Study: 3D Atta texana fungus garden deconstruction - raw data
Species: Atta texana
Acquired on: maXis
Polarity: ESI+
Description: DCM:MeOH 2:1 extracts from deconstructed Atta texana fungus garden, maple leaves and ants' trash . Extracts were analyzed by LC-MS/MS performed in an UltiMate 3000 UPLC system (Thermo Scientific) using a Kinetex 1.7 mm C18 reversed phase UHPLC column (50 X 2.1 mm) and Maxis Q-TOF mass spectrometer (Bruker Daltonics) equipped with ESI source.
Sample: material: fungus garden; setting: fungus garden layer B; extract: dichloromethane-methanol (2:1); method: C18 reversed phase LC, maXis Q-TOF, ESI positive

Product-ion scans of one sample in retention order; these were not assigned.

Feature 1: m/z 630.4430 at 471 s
m/z (Th)   Height [%]
447.2910   100.0
233.1731   77.8
505.3342   68.8
117.0914   67.1
389.2497   65.2
175.1312   46.8
563.3773   29.0
308.1487   28.3
621.4200   27.1
506.3334   26.2
331.2102   25.8
313.1954   24.3
157.1237   23.8
572.3851   23.4

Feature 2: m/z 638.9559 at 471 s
m/z (Th)   Height [%]
636.2864   100.0
447.2924   64.8
635.2870   56.2
117.0910   55.5
637.2879   51.3
389.2509   50.0
233.1726   39.9
505.3296   29.2
636.4113   28.1
563.3835   26.6
175.1304   25.8
621.4122   21.7
637.3907   21.2
607.2507   20.9

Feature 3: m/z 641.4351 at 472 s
m/z (Th)   Height [%]
639.2773   100.0
552.2692   31.3
621.2678   18.0
535.2643   16.1
553.2775   13.3
579.2548   13.1
580.2592   11.4
595.2944   8.3
641.4300   8.0
607.2478   7.9
622.2714   7.5
536.2668   6.5
508.2824   6.4
561.2511   5.3

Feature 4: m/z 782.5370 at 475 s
m/z (Th)   Height [%]
184.0731   100.0
782.5445   35.5
203.0546   35.4
201.0358   34.5
320.2564   30.6
390.2986   24.2
404.3120   23.8
202.0448   19.2
185.0418   14.9
582.3588   14.4
764.5324   13.8
313.1201   13.4
312.1185   13.2
554.3252   11.0

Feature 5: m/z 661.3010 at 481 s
m/z (Th)   Height [%]
473.2293   100.0
575.2681   100.0
447.2928   86.2
505.3383   78.0
515.2411   74.3
389.2488   52.6
459.2165   49.8
487.2502   45.0
621.4133   43.8
661.3088   43.6
331.2072   40.0
576.2638   38.4
563.3765   30.1
117.0912   27.0

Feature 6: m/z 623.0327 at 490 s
m/z (Th)   Height [%]
623.0336   100.0
540.0081   97.0
477.9908   37.4
558.0175   29.1
475.9954   27.0
393.9707   22.9
455.9880   19.5
415.9739   14.5
413.9775   13.5
541.0095   13.0
331.9540   11.3
351.9608   9.3
457.9848   6.4
289.9433   5.8

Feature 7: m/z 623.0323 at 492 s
m/z (Th)   Height [%]
540.0071   100.0
623.0316   87.5
477.9907   33.4
558.0154   27.7
475.9948   24.7
455.9871   20.4
393.9698   19.9
413.9770   15.9
415.9713   15.0
331.9544   12.5
541.0112   11.1
351.9605   8.9
289.9437   7.1
353.9549   5.2

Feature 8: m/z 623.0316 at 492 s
m/z (Th)   Height [%]
540.0068   100.0
623.0314   99.8
477.9894   42.7
558.0175   37.2
475.9948   25.4
393.9713   24.7
455.9871   20.9
413.9761   16.0
415.9729   15.1
331.9537   13.3
541.0074   12.1
289.9435   9.7
351.9610   8.1
353.9563   7.0

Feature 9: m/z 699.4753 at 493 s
m/z (Th)   Height [%]
699.4794   100.0
447.2936   59.2
117.0881   48.8
505.3343   47.3
389.2488   44.0
563.3804   35.3
621.4242   32.3
599.5018   24.6
403.1139   23.0
391.1015   22.7
175.1363   21.3
449.2974   19.9
313.1957   19.8
697.5527   19.3

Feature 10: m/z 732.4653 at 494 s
m/z (Th)   Height [%]
732.4663   100.0
306.1692   57.4
672.4445   22.6
260.1652   19.0
184.0721   17.9
324.1820   15.1
307.1707   12.4
560.3241   10.8
673.4485   10.6
288.1555   6.8
620.3374   6.8
612.4194   5.6
261.1639   5.0
500.2986   4.5

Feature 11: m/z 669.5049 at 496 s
m/z (Th)   Height [%]
622.0282   100.0
280.1536   89.1
234.1510   42.2
281.1534   16.3
235.1524   15.6
236.1310   14.9
669.5004   14.6
667.4175   14.4
439.3636   12.9
336.1898   11.3
262.1472   11.2
411.3732   11.1
623.0306   10.6
284.0562   10.3

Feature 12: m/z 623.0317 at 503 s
m/z (Th)   Height [%]
540.0059   100.0
623.0309   91.3
477.9890   39.5
558.0166   33.3
475.9931   25.3
455.9871   19.7
393.9706   19.3
541.0085   13.9
415.9727   13.9
413.9786   13.3
331.9529   11.5
351.9595   8.7
457.9821   7.1
289.9437   6.0

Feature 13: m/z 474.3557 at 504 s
m/z (Th)   Height [%]
474.3547   100.0
362.2289   37.1
363.2311   6.4
250.1063   5.8
360.2125   3.2
187.0731   2.9
173.0827   2.0
472.3382   1.9
149.0255   1.7
251.1192   1.6
248.0840   1.6
458.3582   1.4
141.0544   1.3
178.0976   1.3

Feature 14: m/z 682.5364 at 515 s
m/z (Th)   Height [%]
577.4570   100.0
381.2762   86.6
423.2843   72.7
465.3318   64.7
269.1487   56.6
223.1449   49.6
363.2635   46.5
637.4771   43.3
251.1398   41.9
353.2078   41.4
553.4177   33.4
578.4579   32.9
335.1973   31.2
441.2980   29.7

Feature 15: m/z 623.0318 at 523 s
m/z (Th)   Height [%]
623.0295   100.0
540.0058   98.0
477.9884   36.8
558.0163   36.8
393.9689   21.0
475.9939   19.9
455.9879   17.9
413.9766   13.9
415.9717   13.2
541.0087   12.7
331.9561   8.4
351.9587   7.6
289.9423   7.5
457.9826   5.9

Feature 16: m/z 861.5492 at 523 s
m/z (Th)   Height [%]
415.1759   100.0
471.2389   83.2
527.3009   78.4
416.1793   23.4
472.2413   22.6
528.3064   22.5
563.2308   19.2
619.2904   12.2
731.4140   11.2
581.2379   11.1
163.1117   10.1
675.3516   9.4
149.0599   7.4
583.3641   6.5

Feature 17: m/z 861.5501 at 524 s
m/z (Th)   Height [%]
415.1751   100.0
471.2382   85.0
527.2999   81.4
416.1783   27.6
528.3013   27.4
472.2414   25.4
563.2263   19.7
581.2369   12.9
163.1124   12.0
675.3469   11.9
219.1751   10.4
619.2885   10.4
731.4068   9.2
861.5535   8.5

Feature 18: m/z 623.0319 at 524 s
m/z (Th)   Height [%]
623.0340   100.0
540.0076   88.2
477.9892   34.2
558.0165   32.1
475.9950   22.4
393.9719   21.9
455.9868   19.2
415.9731   15.0
413.9781   12.3
331.9548   11.2
541.0108   10.6
351.9580   7.7
353.9557   5.8
457.9842   4.7

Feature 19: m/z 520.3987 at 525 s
m/z (Th)   Height [%]
250.1431   100.0
191.1064   26.4
278.1385   21.0
296.1471   19.6
251.1470   19.0
232.1336   15.2
149.0955   14.1
190.1228   13.1
408.2727   11.1
209.1175   10.6
520.3972   10.0
208.1325   9.1
163.1104   7.7
188.1088   4.3

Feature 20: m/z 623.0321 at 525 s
m/z (Th)   Height [%]
623.0307   100.0
540.0040   95.8
477.9884   36.9
558.0157   31.9
475.9915   25.2
393.9698   21.2
455.9867   20.9
415.9724   19.0
413.9757   15.0
331.9535   12.1
541.0074   11.5
351.9597   6.9
457.9799   6.4
353.9559   5.5

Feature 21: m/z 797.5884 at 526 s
m/z (Th)   Height [%]
334.1645   100.0
352.1742   90.1
797.5932   45.2
308.1477   44.0
288.1600   41.6
519.2911   38.6
408.2395   27.3
335.1678   23.7
350.1567   22.4
184.0748   22.4
316.1558   21.6
520.2982   17.7
394.1836   17.0
332.1461   15.7

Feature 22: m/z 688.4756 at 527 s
m/z (Th)   Height [%]
688.4736   100.0
628.4523   24.0
308.1477   20.7
516.3279   13.8
251.0905   11.7
576.3503   11.5
686.4575   10.6
629.4615   10.4
309.1483   5.4
216.1366   4.7
262.1422   4.7
234.1510   4.4
244.1343   4.2
574.3297   3.9

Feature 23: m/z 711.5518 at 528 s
m/z (Th)   Height [%]
308.1492   100.0
276.2668   42.4
309.1527   20.8
262.1443   20.1
290.1379   18.7
610.4655   14.3
364.2112   13.0
280.1551   12.4
244.1347   11.9
326.1611   11.4
288.1232   10.4
234.1480   10.3
368.2024   10.2
306.1311   8.1

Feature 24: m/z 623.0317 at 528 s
m/z (Th)   Height [%]
540.0059   100.0
623.0314   91.8
477.9900   36.0
558.0168   32.6
475.9926   21.2
393.9696   20.9
455.9864   20.4
415.9723   16.3
413.9767   14.1
331.9537   11.9
351.9608   10.5
541.0088   10.2
264.1223   8.9
457.9803   7.8

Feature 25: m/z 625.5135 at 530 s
m/z (Th)   Height [%]
622.0286   100.0
623.0312   37.5
540.0037   15.7
264.1225   8.5
477.9883   6.8
541.0089   6.2
558.0157   5.6
475.9933   5.4
393.9698   5.1
262.1082   4.8
455.9921   3.5
192.1373   3.1
413.9760   2.9
415.9769   2.8

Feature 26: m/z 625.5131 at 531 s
m/z (Th)   Height [%]
622.0304   100.0
623.0347   33.1
540.0060   11.3
264.1241   7.0
477.9914   6.1
189.1639   4.7
558.0172   4.5
541.0106   4.2
393.9722   3.8
282.1352   3.1
455.9899   2.9
475.9926   2.8
415.9734   2.6
331.9534   2.2

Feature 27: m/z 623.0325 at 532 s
m/z (Th)   Height [%]
540.0054   100.0
623.0333   97.3
477.9898   41.9
558.0179   32.0
393.9700   22.0
475.9928   21.4
455.9868   18.9
415.9722   16.6
413.9758   13.8
331.9553   13.8
541.0114   10.4
351.9597   8.5
478.9884   6.6
287.9475   5.6

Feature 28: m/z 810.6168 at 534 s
m/z (Th)   Height [%]
705.5400   100.0
305.1488   70.5
379.2250   67.8
435.2857   66.4
551.3661   66.0
509.3573   64.6
184.0742   63.6
323.1585   61.1
491.3521   56.7
706.5416   50.6
361.2149   47.5
593.4141   46.3
277.1578   44.4
547.4073   38.6

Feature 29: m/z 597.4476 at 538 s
m/z (Th)   Height [%]
411.3614   100.0
597.4478   38.4
412.3662   26.2
221.0788   18.7
177.0895   16.1
175.0748   12.1
237.1505   8.3
107.0858   7.9
439.2033   7.8
235.1024   7.4
554.4282   7.3
277.1427   6.5
311.2945   6.4
257.1889   6.0

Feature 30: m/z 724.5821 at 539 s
m/z (Th)   Height [%]
391.2606   100.0
521.3932   30.6
392.2616   28.1
409.2690   24.9
679.5228   21.1
279.1353   19.9
595.4659   13.6
335.1971   13.3
680.5292   13.1
522.3974   10.9
465.3362   10.7
233.1277   8.8
567.4070   8.0
307.1961   7.2

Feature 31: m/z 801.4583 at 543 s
m/z (Th)   Height [%]
593.2766   100.0
801.4565   52.6
592.2654   46.4
533.2546   44.3
594.2792   32.4
534.2543   22.2
492.1779   10.8
472.1481   8.1
595.2837   7.6
522.1896   4.0
335.2127   4.0
459.2204   3.4
561.2473   3.3
535.2618   3.0

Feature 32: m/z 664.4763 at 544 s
m/z (Th)   Height [%]
664.4791   100.0
552.3566   62.2
278.1376   31.2
380.2096   19.0
440.2289   16.9
324.1415   15.3
492.3332   14.3
553.3529   12.8
234.1491   12.2
381.2091   11.0
662.4922   10.8
334.1990   9.5
260.1297   9.0
510.3387   8.0

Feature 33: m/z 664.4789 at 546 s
m/z (Th)   Height [%]
664.4777   100.0
552.3523   54.2
553.3534   25.0
278.1406   24.1
662.4985   22.2
324.1436   18.3
260.1242   17.8
334.1961   17.6
440.2269   16.7
492.3381   10.5
436.2773   9.9
554.3550   9.3
234.1480   9.1
262.1499   8.4

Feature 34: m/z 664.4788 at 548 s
m/z (Th)   Height [%]
664.4804   100.0
552.3525   50.0
278.1398   32.4
216.1441   29.0
662.4902   26.7
260.1257   24.4
622.0223   22.4
380.2125   21.9
440.2238   20.8
123.1185   19.2
508.3567   18.2
553.3589   17.5
214.1304   15.8
324.1474   15.2

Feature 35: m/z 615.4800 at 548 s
m/z (Th)   Height [%]
177.0882   100.0
193.1200   34.7
337.2349   16.4
309.2041   14.2
469.3499   11.0
178.0896   9.4
194.1204   4.4
470.3537   2.9
265.1747   2.9
241.0700   2.7
338.2383   2.7
209.1504   2.7
179.1031   2.1
497.3733   1.9

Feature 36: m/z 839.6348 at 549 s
m/z (Th)   Height [%]
362.1591   100.0
380.1727   67.5
436.2296   35.4
334.1639   25.0
363.1628   22.9
290.1759   19.5
360.1483   18.3
381.1757   18.1
839.6356   14.0
316.1553   12.9
344.1482   10.2
492.2945   10.1
468.2955   9.6
323.1089   9.4

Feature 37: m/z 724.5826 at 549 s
m/z (Th)   Height [%]
335.1963   100.0
465.3332   73.1
353.2065   41.3
391.2592   26.4
279.1374   17.5
679.5198   15.7
336.1995   15.0
466.3348   15.0
521.4005   14.1
233.1294   13.6
392.2617   12.7
511.2597   11.7
308.1478   10.5
567.3152   10.3

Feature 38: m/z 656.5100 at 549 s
m/z (Th)   Height [%]
241.0697   100.0
239.0531   89.4
221.0442   44.8
240.0603   27.9
169.0479   23.1
223.0582   22.1
195.0618   20.0
197.0796   19.3
297.1330   18.4
295.1186   15.8
411.3594   14.6
151.0702   14.5
313.1254   14.0
257.0633   11.5

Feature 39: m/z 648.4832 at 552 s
m/z (Th)   Height [%]
190.1236   100.0
286.1424   96.7
378.2287   85.8
322.1659   70.4
304.1537   67.8
245.1165   38.2
406.2233   36.8
648.4834   33.0
434.2898   32.7
276.1593   26.2
490.3548   22.3
379.2289   22.2
350.1568   21.4
188.1058   20.1

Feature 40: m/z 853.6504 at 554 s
m/z (Th)   Height [%]
334.1628   100.0
352.1733   40.0
335.1671   24.5
464.2959   18.6
306.1726   15.0
350.1598   14.2
853.6408   12.9
288.1573   12.8
332.1535   10.0
316.1640   7.8
351.1554   6.2
519.3466   6.1
260.1645   5.7
445.2729   5.3

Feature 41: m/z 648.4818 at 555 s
m/z (Th)   Height [%]
286.1413   100.0
190.1223   62.7
322.1676   57.4
304.1551   43.1
245.1195   25.3
217.1202   21.9
490.3531   20.2
276.1570   20.2
378.2245   19.2
305.1566   18.2
287.1446   15.6
434.2989   14.8
350.1587   14.3
211.0569   14.3

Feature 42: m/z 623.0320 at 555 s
m/z (Th)   Height [%]
540.0063   100.0
623.0324   92.2
477.9877   42.0
558.0152   31.3
393.9703   22.4
475.9936   18.3
413.9767   16.4
455.9862   16.1
415.9727   14.2
331.9518   12.9
541.0076   11.4
351.9612   7.6
457.9826   7.0
290.9279   6.1

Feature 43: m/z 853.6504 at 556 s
m/z (Th)   Height [%]
334.1655   100.0
352.1748   65.6
853.6539   21.2
332.1481   21.1
335.1674   16.1
288.1556   13.0
464.2982   11.4
306.1693   11.3
353.1807   10.2
316.1534   10.0
350.1640   9.9
519.3447   9.6
407.2166   8.3
520.3525   7.3

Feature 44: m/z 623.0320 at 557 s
m/z (Th)   Height [%]
623.0329   100.0
540.0063   99.0
477.9892   39.0
558.0162   26.8
393.9703   23.7
475.9937   19.8
455.9852   18.7
415.9734   15.1
413.9797   14.9
541.0114   11.9
331.9517   11.3
353.9568   7.6
351.9605   6.7
373.9621   6.3

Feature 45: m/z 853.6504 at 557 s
m/z (Th)   Height [%]
334.1649   100.0
352.1765   94.9
306.1703   34.1
853.6571   23.3
316.1538   22.8
353.1801   19.3
464.2986   16.2
350.1584   16.0
288.1601   15.3
519.3456   13.3
295.1180   12.3
270.1484   11.6
332.1448   10.1
335.1654   8.9

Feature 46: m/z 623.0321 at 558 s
m/z (Th)   Height [%]
540.0073   100.0
623.0322   92.4
477.9897   41.0
558.0173   32.0
475.9946   23.1
393.9703   21.5
415.9741   18.3
455.9871   17.0
413.9770   12.8
331.9532   11.2
289.9435   10.0
351.9612   9.8
457.9827   7.3
541.0118   5.8

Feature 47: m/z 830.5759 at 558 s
m/z (Th)   Height [%]
830.5753   100.0
770.5562   21.8
334.1682   17.8
352.1761   16.0
771.5548   11.3
288.1582   8.9
335.1677   8.6
306.1689   7.3
828.5672   6.0
658.4243   5.8
316.1518   4.8
659.4256   4.2
353.1716   4.2
718.4570   4.1

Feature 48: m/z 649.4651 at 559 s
m/z (Th)   Height [%]
649.4662   100.0
647.4478   30.4
213.0768   28.4
537.3431   21.5
535.3250   13.1
538.3375   9.9
589.4409   7.8
425.2070   6.8
240.1391   6.2
167.0730   6.1
286.1472   5.3
211.0602   5.1
406.2201   4.9
590.4539   4.7

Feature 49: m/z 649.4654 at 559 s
m/z (Th)   Height [%]
649.4642   100.0
213.0757   47.5
647.4481   23.8
537.3344   19.6
589.4383   16.8
477.3157   13.7
535.3249   9.7
423.1983   8.7
214.0772   7.4
538.3422   7.1
365.1965   4.9
536.3191   4.9
295.1331   4.5
185.0809   4.5

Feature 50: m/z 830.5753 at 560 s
m/z (Th)   Height [%]
830.5737   100.0
770.5529   29.6
334.1667   22.9
771.5540   20.0
288.1584   14.5
828.5665   11.7
658.4249   10.5
352.1753   8.2
335.1704   7.9
426.2525   6.5
593.2609   6.4
306.1630   6.2
598.4050   5.5
339.1465   5.5

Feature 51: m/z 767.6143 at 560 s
m/z (Th)   Height [%]
308.1488   100.0
666.5273   47.2
382.2221   36.2
309.1518   20.7
554.4020   19.9
290.1400   18.2
326.1574   16.8
424.2721   16.8
306.1316   16.2
277.1757   15.7
350.1918   14.0
210.0752   13.5
251.0914   13.2
767.6183   11.8

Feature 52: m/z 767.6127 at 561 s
m/z (Th)   Height [%]
308.1496   100.0
309.1531   21.9
290.1399   14.2
382.2223   13.0
326.1625   8.8
424.2694   8.4
210.0761   8.1
666.5287   8.0
767.6085   7.9
306.1327   6.8
262.1455   6.1
244.1312   5.9
272.1284   5.9
442.2833   5.8

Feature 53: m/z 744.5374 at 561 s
m/z (Th)   Height [%]
744.5383   100.0
308.1507   25.3
684.5164   18.6
572.3928   13.3
632.4152   9.9
742.5248   8.6
685.5221   8.0
460.2722   5.0
573.3934   4.9
309.1513   4.8
305.1740   4.4
262.1433   4.0
290.1383   3.8
280.1564   3.5

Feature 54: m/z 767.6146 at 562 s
m/z (Th)   Height [%]
308.1485   100.0
309.1540   22.2
290.1370   14.5
326.1625   10.5
262.1451   9.3
244.1350   9.1
280.1549   7.1
306.1315   6.6
288.1256   5.5
767.6046   5.4
234.1491   5.0
216.1342   3.9
324.1385   3.6
512.3639   3.5

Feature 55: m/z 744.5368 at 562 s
m/z (Th)   Height [%]
744.5410   100.0
684.5207   18.2
308.1502   16.6
742.5247   10.5
572.3956   9.4
632.4130   7.0
685.5202   6.6
244.1367   5.6
280.1582   5.5
460.2608   5.2
216.1368   4.8
305.1694   4.8
262.1420   4.3
573.3990   4.3

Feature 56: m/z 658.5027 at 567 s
m/z (Th)   Height [%]
658.5015   100.0
656.4842   42.7
544.3627   27.4
546.3774   27.0
434.2505   11.3
547.3833   11.2
545.3635   9.4
432.2373   9.4
225.0769   3.8
435.2528   3.5
109.1030   2.9
197.1163   2.4
548.3801   2.1
437.2164   1.8

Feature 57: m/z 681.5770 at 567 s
m/z (Th)   Height [%]
264.1236   100.0
282.1333   51.7
262.1078   51.1
280.1183   33.0
192.1396   16.3
236.1282   14.9
265.1262   13.1
190.1235   11.5
282.2794   10.0
220.0980   9.8
263.1086   8.5
216.1021   5.9
283.1373   5.7
218.1150   5.5

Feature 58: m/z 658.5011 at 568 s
m/z (Th)   Height [%]
658.4999   100.0
546.3767   27.0
656.4825   14.1
544.3616   9.1
434.2485   7.8
547.3853   6.3
435.2583   4.4
432.2359   2.9
548.3793   2.6
545.3707   2.4
322.1290   2.0
416.2438   1.7
265.1284   1.7
225.0797   1.5

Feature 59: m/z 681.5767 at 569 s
m/z (Th)   Height [%]
264.1223   100.0
282.1356   45.6
192.1377   19.9
265.1265   16.2
190.1235   10.4
236.1282   7.5
238.1430   5.7
163.1140   5.3
262.1072   5.1
225.0720   4.7
282.2797   4.4
218.1176   4.3
280.1183   4.0
283.1356   3.8

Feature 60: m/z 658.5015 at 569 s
m/z (Th)   Height [%]
658.5010   100.0
546.3760   35.6
547.3798   13.1
434.2505   10.2
435.2543   3.8
265.1286   1.9
227.0935   1.8
416.2359   1.8
322.1224   1.5
225.0757   1.5
548.3837   1.4
656.4805   1.3
228.0928   1.2
264.1233   1.2
